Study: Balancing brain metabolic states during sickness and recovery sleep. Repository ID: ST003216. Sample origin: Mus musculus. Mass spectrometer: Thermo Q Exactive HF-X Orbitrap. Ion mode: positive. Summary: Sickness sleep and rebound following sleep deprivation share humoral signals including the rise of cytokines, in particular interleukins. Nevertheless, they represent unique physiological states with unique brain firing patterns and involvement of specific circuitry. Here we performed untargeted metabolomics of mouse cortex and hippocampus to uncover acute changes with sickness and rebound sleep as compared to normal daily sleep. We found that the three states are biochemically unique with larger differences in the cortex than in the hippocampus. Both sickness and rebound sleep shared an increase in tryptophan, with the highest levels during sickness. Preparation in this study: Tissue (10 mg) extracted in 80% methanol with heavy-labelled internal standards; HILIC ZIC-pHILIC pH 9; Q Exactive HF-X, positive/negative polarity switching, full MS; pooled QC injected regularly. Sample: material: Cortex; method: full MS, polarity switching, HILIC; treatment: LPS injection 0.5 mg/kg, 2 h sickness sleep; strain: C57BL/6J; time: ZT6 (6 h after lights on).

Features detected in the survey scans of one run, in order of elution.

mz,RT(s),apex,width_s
255.0642,580,9.1e5,9
260.0528,580,8.6e5,8
212.0893,580,7.4e5,22
121.5700,580,5.2e5,6
176.0664,580,4.3e5,8
182.0561,580,3.2e5,7
187.0713,580,2.7e5,6
223.1188,581,5.9e6,9
224.1028,581,2.6e6,9
191.0662,581,1.7e6,8
242.1267,581,1.4e6,8
263.1112,581,7.4e5,8
157.0738,581,7.3e5,9
188.0318,581,6.1e5,8
452.2167,581,4.5e5,8
179.1292,581,3.5e5,9
248.9824,581,2.4e5,7
180.1131,581,2.3e5,7
114.0662,582,3.2e6,20
102.1277,582,1.4e6,82
262.1031,582,1.1e6,19
848.2103,582,6.8e5,7
338.3413,582,6.3e5,119
151.0754,582,5.2e5,16
270.1003,582,4.7e5,9
198.9531,582,4.5e5,17
265.1767,582,4.3e5,48
73.0647,582,4.0e5,89
426.9907,582,3.9e5,9
168.1019,582,3.2e5,12
192.9873,582,2.9e5,7
153.0910,582,2.5e5,78
251.1276,582,2.4e5,83
112.0869,582,2.3e5,16
608.0882,583,4.6e6,8
138.0550,583,2.1e6,8
84.0444,583,1.8e6,15
625.1149,583,5.6e5,7
156.0798,583,5.4e5,8
126.0549,583,4.4e5,17
